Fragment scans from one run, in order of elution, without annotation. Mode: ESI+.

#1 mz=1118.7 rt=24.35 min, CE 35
peak_mz	relative abundance
1097.4	1000
1096.6	943
956.6	756
798.0	375
413.4	329
690.4	289
580.2	262
668.1	250
845.3	235
837.3	221
487.0	164
793.4	156
728.6	99

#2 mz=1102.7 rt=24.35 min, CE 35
peak_mz	relative abundance
665.3	1000
666.3	768
1084.6	516
647.2	319
648.3	316
1044.5	233
485.2	231
1083.6	152
486.3	148
892.5	129
607.2	118
1043.5	89
893.3	80
1074.4	78
971.6	78
608.3	77
339.2	67
487.4	62
891.5	60
970.7	49
989.4	49
745.5	47

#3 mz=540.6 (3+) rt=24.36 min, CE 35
peak_mz	relative abundance
416.1	1000
349.3	703
302.2	642
718.8	612
440.4	596
381.2	497
618.8	472
522.0	458
404.2	439
432.3	403
350.6	399
527.4	386
520.2	374
497.2	349
309.4	341
406.4	137
310.1	127
468.7	112
427.2	94
245.2	69

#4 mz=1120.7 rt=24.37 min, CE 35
peak_mz	relative abundance
1093.5	1000
990.0	874
810.4	340
879.6	290
889.9	249
949.4	242
992.6	242
521.0	181
778.2	167
560.5	158
958.3	146
734.4	143
1007.9	141
493.3	135
634.6	130
786.1	121
964.6	120
912.6	77
647.3	76
796.5	61
670.6	61
878.1	58

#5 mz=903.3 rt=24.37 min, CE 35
peak_mz	relative abundance
822.6	1000
845.0	635
867.4	630
440.3	521
307.2	505
449.1	445
741.5	431
373.0	421
526.9	415
705.0	415
884.4	404
885.5	380
692.3	353
875.6	351
305.4	337
517.1	306
369.1	303
320.9	266
353.2	263
812.6	257
504.5	251
893.7	228

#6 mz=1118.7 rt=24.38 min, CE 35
peak_mz	relative abundance
1100.2	1000
830.0	741
1032.3	467
647.4	463
374.6	298
938.2	272
981.6	179
853.2	143

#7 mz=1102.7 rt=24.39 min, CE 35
peak_mz	relative abundance
665.2	1000
666.4	530
1084.7	325
647.3	296
485.3	208
1083.6	196
648.4	183
1044.4	178
486.4	144
1043.3	130
891.6	107
607.3	100
892.5	82
970.6	71
504.2	63
339.3	55
971.7	50
746.3	43
989.6	39
745.3	34
988.6	34
608.2	33

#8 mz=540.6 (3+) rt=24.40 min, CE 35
peak_mz	relative abundance
523.4	1000
494.3	725
522.2	630
449.3	540
508.4	533
507.2	520
310.0	437
341.9	412
531.3	351
441.2	318
377.9	289
273.2	279
396.2	278
479.1	242
375.8	223
472.1	216
480.3	203
338.2	193
313.3	138
409.4	132
368.3	113
423.3	86

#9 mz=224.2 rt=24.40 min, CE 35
peak_mz	relative abundance
208.0	1000
210.1	115
207.1	110
199.1	65
182.9	62
196.3	59
178.5	43
209.1	41
197.1	37
160.9	28
175.9	28
188.2	16
180.0	15
192.1	15
160.3	15
159.1	14
150.3	14
152.3	11
166.3	11
189.9	10

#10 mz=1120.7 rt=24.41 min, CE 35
peak_mz	relative abundance
1010.5	1000
1007.6	612
1093.7	523
990.2	489
1052.3	432
890.2	373
804.2	307
778.0	294
878.3	229
873.1	208
930.4	194
806.1	192
1062.7	188
633.7	186
863.4	177
969.8	167
678.3	146
912.5	123
948.5	91
454.8	59
566.2	48

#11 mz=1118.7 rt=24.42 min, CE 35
peak_mz	relative abundance
1077.7	1000
954.9	678
692.1	655
1100.3	498
779.4	490
895.3	478
1028.5	423
894.1	258
956.4	211
917.9	148
793.7	125
897.2	124

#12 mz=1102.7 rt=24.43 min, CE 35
peak_mz	relative abundance
665.3	1000
666.4	572
647.3	329
1084.6	287
485.3	210
1083.6	189
486.3	146
648.3	145
1044.5	131
607.2	113
892.2	103
1043.5	101
339.2	81
971.5	71
598.2	53
970.5	40
608.3	39
989.6	39
487.4	37
745.3	33
514.3	30
632.3	30

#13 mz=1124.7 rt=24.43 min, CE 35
peak_mz	relative abundance
1066.7	1000
1065.7	780
1106.7	235
1105.7	176
995.6	70
994.6	54
1096.7	47
1038.7	36
1037.7	30
1095.7	22
863.5	21
864.4	20
898.6	16
949.7	15
1062.9	15
899.6	14
1061.8	13
1067.7	13

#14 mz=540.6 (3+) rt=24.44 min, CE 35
peak_mz	relative abundance
474.2	1000
528.8	721
1253.7	719
505.4	680
582.1	625
406.0	585
466.3	569
255.8	553
284.1	509
378.2	509
531.7	475
340.1	404
471.8	326
697.6	326
373.5	293
424.5	268
718.0	244
297.9	236
419.0	219
469.4	217
522.5	201
215.1	195

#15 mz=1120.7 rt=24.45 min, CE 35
peak_mz	relative abundance
1093.9	1000
990.3	812
1007.4	667
830.4	646
818.5	596
796.5	493
863.4	417
877.9	378
766.1	367
1062.5	342
972.4	306
789.8	297
625.6	265
811.5	228
1010.6	211
835.5	209
948.7	208
654.4	205
890.0	199
1056.1	178
676.4	174
823.3	155

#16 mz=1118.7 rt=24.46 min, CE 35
peak_mz	relative abundance
1095.3	1000
923.5	594
877.7	467
794.0	446
930.7	340
742.5	306
1086.0	304
1092.1	258
633.3	252
938.7	251
411.1	140
851.9	131
907.0	124
1002.1	115
910.2	91
956.3	86

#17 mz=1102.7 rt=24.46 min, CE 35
peak_mz	relative abundance
665.2	1000
666.2	500
647.2	327
1084.6	313
1083.5	251
485.3	216
648.4	200
486.3	186
1044.5	157
892.4	124
1043.5	108
891.5	95
607.3	83
632.2	62
339.2	55
970.5	52
504.2	50
1074.6	47
391.1	42
834.4	36
971.6	35
893.3	35

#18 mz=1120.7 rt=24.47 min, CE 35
peak_mz	relative abundance
890.0	1000
877.9	605
1093.8	603
1062.8	468
1102.5	446
970.0	343
926.3	333
1070.9	328
958.4	322
994.7	312
841.5	275
1007.6	257
679.3	230
989.8	224
778.7	215
1056.0	191
997.0	185
652.8	185
1010.9	175
922.4	165
608.7	160
784.0	136

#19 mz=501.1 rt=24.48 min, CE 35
peak_mz	relative abundance
372.0	1000
243.0	63
426.0	42
297.1	16
339.1	14

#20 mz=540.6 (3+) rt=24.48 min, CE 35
peak_mz	relative abundance
483.7	1000
495.8	687
327.5	533
523.1	487
540.7	468
497.7	434
291.5	396
468.0	353
736.5	352
407.3	349
325.2	302
526.1	270
486.3	260
442.2	240
405.2	235
370.2	233
310.2	224
163.2	189
513.5	188
462.1	184
377.6	175
409.5	152

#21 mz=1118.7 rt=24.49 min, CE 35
peak_mz	relative abundance
859.7	1000
958.6	496
938.4	427
1070.1	328
920.5	279
750.5	271
1010.4	224
336.3	190
520.4	182
996.4	114
829.7	113

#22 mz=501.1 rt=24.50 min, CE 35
peak_mz	relative abundance
372.0	1000
243.1	70
426.1	56
297.1	23
339.2	11

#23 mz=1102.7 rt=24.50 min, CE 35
peak_mz	relative abundance
665.2	1000
666.3	544
1084.5	321
647.3	260
485.3	232
648.4	216
486.3	187
1083.6	174
1044.5	154
892.4	128
1043.5	122
607.3	113
891.4	67
339.2	62
970.3	49
971.4	46
391.3	45
598.3	45
637.1	43
989.3	42
632.5	36
504.1	35

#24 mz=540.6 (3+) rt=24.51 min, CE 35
peak_mz	relative abundance
736.3	1000
459.9	679
508.3	585
497.3	557
453.7	408
506.9	345
518.9	292
278.3	278
494.0	277
373.1	259
718.7	251
522.1	242
292.7	208
484.5	197
396.4	185
435.7	178
532.0	170
301.1	167
343.2	165
184.0	146
481.3	145
309.9	118

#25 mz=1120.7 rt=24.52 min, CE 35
peak_mz	relative abundance
958.3	1000
904.3	939
1007.8	935
879.6	803
990.0	711
874.4	694
876.3	509
1093.7	402
994.8	386
572.0	242
1010.8	232
766.4	194
678.0	188
731.3	188
896.4	156
890.1	156
1052.6	141
1023.6	133
750.2	133
836.5	125
1062.8	125
675.5	120

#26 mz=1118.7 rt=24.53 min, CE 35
peak_mz	relative abundance
799.1	1000
1100.3	588
1099.0	345
956.6	248
750.3	229
1086.4	217

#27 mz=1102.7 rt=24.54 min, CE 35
peak_mz	relative abundance
665.3	1000
666.4	718
1084.7	418
647.3	309
485.3	245
486.3	219
648.4	212
1044.5	175
1083.7	155
892.5	131
1043.6	128
607.3	114
891.7	91
339.2	76
608.3	65
893.4	65
487.2	62
536.3	47
971.6	46
746.3	43
1073.7	41
391.1	40

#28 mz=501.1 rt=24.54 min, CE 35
peak_mz	relative abundance
372.0	1000
243.1	71
426.1	49
297.2	16
177.2	10

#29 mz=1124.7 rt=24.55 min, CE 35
peak_mz	relative abundance
1066.7	1000
1065.7	750
1106.7	233
1105.7	172
995.7	62
994.6	59
1038.6	38
1096.7	38
1037.6	27
1095.6	25
863.6	19
864.6	18
1062.8	16
1067.6	13
899.5	12
948.7	12
949.7	11
898.6	11

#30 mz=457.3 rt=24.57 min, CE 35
peak_mz	relative abundance
439.1	1000
341.3	539
421.2	274
446.2	270
340.5	151
438.5	119
410.9	116
279.0	110
401.4	109
441.9	93
407.3	74
441.0	74
393.0	73
402.5	57
326.3	53
328.7	52
367.2	51
376.8	46
293.0	42
403.7	39
404.3	38
296.6	36

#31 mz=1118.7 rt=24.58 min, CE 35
peak_mz	relative abundance
619.9	1000
1099.6	943
808.6	910
702.3	611
925.3	583
775.4	533
989.6	521
794.2	506
1082.5	479
935.3	478
941.6	410
1073.3	379
962.1	352
353.3	319
821.8	207

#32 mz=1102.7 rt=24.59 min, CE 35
peak_mz	relative abundance
665.3	1000
666.4	614
1084.6	359
485.3	234
647.3	231
1044.4	213
486.3	210
1083.6	186
648.3	174
1043.5	109
892.4	103
607.4	97
608.5	81
891.4	80
339.1	68
893.5	62
372.3	54
504.2	50
970.4	49
989.5	48
632.6	45
391.3	41

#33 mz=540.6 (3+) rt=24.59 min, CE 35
peak_mz	relative abundance
327.4	1000
800.7	925
618.3	917
492.2	895
649.0	717
806.4	689
558.8	632
379.7	624
231.1	612
728.5	559
478.9	503
225.3	493
482.1	456
409.1	440
523.2	428
338.3	423
556.7	368
476.4	359
459.8	348
408.0	310
497.3	308
283.0	301

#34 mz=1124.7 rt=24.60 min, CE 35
peak_mz	relative abundance
1066.6	1000
1065.7	722
1106.7	245
1105.7	156
995.5	78
994.6	49
1038.6	45
1096.8	33
1095.8	27
1037.6	23
863.5	20
864.5	19
898.5	18
1067.4	17
1062.8	14
899.6	12

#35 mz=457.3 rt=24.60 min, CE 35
peak_mz	relative abundance
439.2	1000
421.2	493
411.7	352
441.9	288
428.1	213
359.1	153
295.5	132
445.7	132
351.1	123
404.4	123
435.3	117
213.1	112
441.0	96
297.8	94
341.2	90
457.3	83
371.8	82
377.5	81
401.3	76
403.2	68
249.3	66
277.3	65

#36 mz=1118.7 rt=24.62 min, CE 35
peak_mz	relative abundance
821.4	1000
1087.8	587
1064.1	443
456.1	335
1073.4	281
728.5	195
601.6	189
1029.6	174
339.2	107
894.2	87
412.3	79
956.4	45
895.0	35

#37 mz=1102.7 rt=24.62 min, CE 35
peak_mz	relative abundance
665.3	1000
666.3	678
1084.7	382
647.3	297
648.3	252
485.3	248
1044.5	213
486.3	180
1083.8	161
892.5	138
607.2	122
1043.4	113
339.2	109
891.5	108
988.6	76
971.6	59
504.3	59
372.1	59
608.1	47
391.3	45
893.4	44
487.3	39

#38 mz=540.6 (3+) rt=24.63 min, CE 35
peak_mz	relative abundance
523.0	1000
399.4	796
482.9	564
396.4	506
364.3	478
347.5	402
378.8	367
471.8	364
457.2	351
208.8	340
505.3	300
527.0	299
512.0	286
496.0	280
538.4	271
510.4	241
375.4	222
343.4	205
497.0	202
524.3	177
439.5	174
485.3	171

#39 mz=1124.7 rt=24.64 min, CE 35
peak_mz	relative abundance
1065.7	1000
1066.7	889
1106.6	229
1105.6	222
994.6	82
995.6	63
1037.6	38
1038.6	36
1095.7	34
1096.7	26
863.5	22
898.7	17
864.6	15
899.6	15
1062.7	13
948.6	13
1061.6	11
949.7	10
1067.6	10

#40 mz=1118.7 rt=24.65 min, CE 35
peak_mz	relative abundance
956.3	1000
940.6	662
938.3	477
1068.5	468
923.0	460
408.4	350
1030.5	295
681.0	288
588.5	107

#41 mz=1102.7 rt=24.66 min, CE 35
peak_mz	relative abundance
665.3	1000
666.3	869
1084.7	462
647.3	292
486.3	242
648.4	235
485.2	232
1044.4	208
1083.6	179
892.5	170
1043.5	113
971.5	106
891.6	82
989.5	70
607.4	62
339.5	60
608.4	58
1074.4	57
746.4	54
504.3	54
487.3	47
633.3	47

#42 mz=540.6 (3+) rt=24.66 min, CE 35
peak_mz	relative abundance
736.2	1000
482.9	770
505.9	756
429.3	743
513.4	646
737.0	639
770.5	608
463.5	586
735.4	504
484.1	434
297.4	374
964.1	363
442.4	310
479.6	294
460.7	287
412.3	286
381.4	281
367.9	278
485.0	264
496.9	263
512.5	249
227.3	241

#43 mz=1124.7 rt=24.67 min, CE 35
peak_mz	relative abundance
1066.7	1000
1065.7	590
1106.7	263
1105.7	123
995.6	71
994.6	55
1038.7	41
1096.8	28
1037.6	24
863.4	23
1067.6	20
864.4	20
1095.8	20
1061.7	10

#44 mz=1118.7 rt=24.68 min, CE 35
peak_mz	relative abundance
648.9	1000
838.8	625
945.5	371
970.9	302
1100.5	242
784.1	241
488.3	234
757.0	184
956.4	126
550.5	107

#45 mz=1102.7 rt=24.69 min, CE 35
peak_mz	relative abundance
665.2	1000
666.3	883
1084.7	454
647.3	371
485.3	252
648.4	204
1044.5	191
486.3	184
892.5	168
1083.5	135
607.3	102
608.4	95
891.5	91
1043.4	86
971.5	82
339.2	71
391.2	56
970.3	56
893.4	52
1074.5	50
746.5	44
989.5	40

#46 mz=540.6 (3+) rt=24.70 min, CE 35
peak_mz	relative abundance
523.3	1000
522.4	994
509.5	959
472.2	687
409.1	544
736.4	471
315.4	380
516.7	374
487.3	358
491.3	339
327.3	301
419.3	296
415.2	292
441.2	267
439.7	242
351.0	241
427.0	223
564.1	209
310.1	194
267.3	188
495.4	135
479.3	109

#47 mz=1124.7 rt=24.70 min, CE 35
peak_mz	relative abundance
1065.7	1000
1066.7	926
1105.7	234
1106.7	223
995.6	74
994.6	68
1096.7	40
1038.7	39
1095.7	34
1037.7	31
864.5	24
863.5	23
899.5	19
1067.5	19
898.6	18
1062.8	16
767.4	12
1061.8	11
948.6	10

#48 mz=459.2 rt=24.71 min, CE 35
peak_mz	relative abundance
211.2	1000
193.2	393
175.1	283
135.1	177
441.1	165
423.1	138
422.4	61
133.2	57
231.0	26
187.2	26
151.2	25
213.3	23
440.4	20
356.3	17
404.3	16
443.1	15
131.1	13
378.2	12
427.1	12
165.2	11
217.0	10

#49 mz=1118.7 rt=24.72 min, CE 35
peak_mz	relative abundance
891.6	1000
1086.4	749
855.5	665
732.8	659
727.2	655
1054.5	214
780.4	174

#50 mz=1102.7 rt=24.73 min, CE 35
peak_mz	relative abundance
665.3	1000
666.3	345
647.3	256
1083.7	234
485.3	205
1084.6	199
486.3	129
1043.4	118
648.4	105
1044.5	101
607.2	94
891.7	76
504.3	63
892.5	62
339.2	61
971.5	42
893.4	40
1073.6	38
970.4	36
608.3	35
536.2	30
372.2	30

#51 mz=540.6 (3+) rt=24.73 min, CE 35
peak_mz	relative abundance
496.5	1000
439.6	516
497.6	480
411.5	401
523.1	398
512.7	364
736.3	325
362.2	255
524.3	232
491.2	223
441.3	216
517.4	199
355.2	173
998.8	167
494.6	166
522.2	162
525.1	147
308.1	135
936.1	135
349.2	130
312.4	125
392.3	117

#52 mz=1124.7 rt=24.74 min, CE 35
peak_mz	relative abundance
1066.7	1000
1065.7	708
1106.7	240
1105.7	165
995.7	74
994.6	48
1096.7	42
1038.7	31
1037.7	24
1095.6	20
864.7	18
1062.8	17
1067.6	16
863.6	14
949.7	13
948.6	12
899.6	12

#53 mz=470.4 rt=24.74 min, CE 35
peak_mz	relative abundance
382.2	1000
371.9	905
405.1	888
452.4	839
453.0	681
286.9	642
347.3	601
339.2	601
369.0	596
375.0	513
424.4	473
358.4	456
363.3	450
442.2	429
308.1	386
405.7	371
364.7	359
429.4	338
185.5	322
456.0	308
444.8	294
324.5	293

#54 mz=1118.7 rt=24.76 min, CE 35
peak_mz	relative abundance
935.3	1000
1101.4	844
956.5	607
1062.0	559
1100.1	531
938.0	389
853.5	371
775.5	329
626.2	270
548.6	233
701.3	208
584.6	95
1072.9	94
862.0	86
391.4	48

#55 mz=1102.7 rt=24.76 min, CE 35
peak_mz	relative abundance
665.3	1000
666.3	430
1084.7	305
647.3	250
485.3	244
1083.6	202
486.2	139
648.3	134
1043.4	115
607.3	108
1044.4	102
892.4	80
504.3	60
339.2	59
891.5	59
608.4	36
893.4	35
971.5	33
372.2	33
746.4	32
598.3	30
834.4	30

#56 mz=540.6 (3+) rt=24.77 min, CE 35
peak_mz	relative abundance
736.5	1000
737.1	484
523.1	410
491.6	303
474.6	268
611.4	246
680.1	201
433.8	169
509.7	163
552.5	131
484.3	119
473.1	110
404.9	108
582.8	98
395.8	96
495.4	95
470.9	94
362.2	90
305.2	84
424.8	65
812.6	62
406.7	57

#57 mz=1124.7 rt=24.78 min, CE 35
peak_mz	relative abundance
1065.7	1000
1066.7	835
1105.6	248
1106.7	208
994.6	71
995.6	60
1037.7	36
1038.7	34
1095.6	33
1096.6	29
863.6	23
864.5	20
898.6	18
1062.9	17
899.6	16
1061.6	13
948.6	12

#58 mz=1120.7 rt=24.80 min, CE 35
peak_mz	relative abundance
990.0	1000
878.0	968
1093.0	773
1035.5	573
1092.0	567
1102.5	432
651.2	384
835.6	375
833.2	267
882.8	259
890.3	256
964.8	252
1063.7	243
811.3	229
1018.1	221
560.6	218
826.4	213
554.0	179
1010.8	171
865.9	170
597.0	163
958.1	157

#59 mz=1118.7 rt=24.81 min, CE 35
peak_mz	relative abundance
810.2	1000
1101.1	711
740.4	684
589.9	555
1068.2	324
707.1	230
956.1	193
440.0	101

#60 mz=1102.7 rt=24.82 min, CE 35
peak_mz	relative abundance
665.3	1000
666.3	993
648.4	348
486.2	321
1084.7	316
647.3	280
1083.9	235
1044.6	186
485.2	155
892.5	144
607.2	136
1043.6	106
971.6	97
989.6	90
339.2	81
891.3	58
599.4	55
487.3	54
1074.6	52
504.3	50
970.3	50
608.3	48

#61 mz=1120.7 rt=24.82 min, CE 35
peak_mz	relative abundance
1093.6	1000
1007.9	750
878.1	440
990.2	343
994.7	311
879.5	278
912.3	240
671.8	198
718.5	188
925.9	179
441.3	173
890.3	153
368.3	146
1070.8	145
968.2	135
913.0	119
1044.4	107
471.2	105
730.1	100
942.3	79
767.2	76
778.2	72

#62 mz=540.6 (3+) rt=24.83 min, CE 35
peak_mz	relative abundance
505.6	1000
481.9	917
430.8	693
521.9	515
477.0	494
301.2	404
266.2	354
523.3	319
525.9	297
512.1	234
491.8	224
378.5	221
614.6	176
409.3	166
284.0	144
410.5	77

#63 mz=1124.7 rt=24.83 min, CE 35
peak_mz	relative abundance
1066.6	1000
1065.6	768
1106.7	241
1105.7	170
995.7	70
994.6	58
1096.7	41
1038.7	38
1037.9	36
1095.7	32
863.6	21
864.5	20
1062.7	18
949.8	16
898.5	15
899.6	15
948.7	13
1067.6	10

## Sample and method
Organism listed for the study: Brassica oleracea var. capitata
MS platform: LTQ-FT (Thermo Fisher Scientific)
Run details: tissue: leaf; treatment: 0t compost; cultivar: YR Seisyun; organism: Brassica oleracea var. capitata
Project: Effect of compost for cabbage metabolites
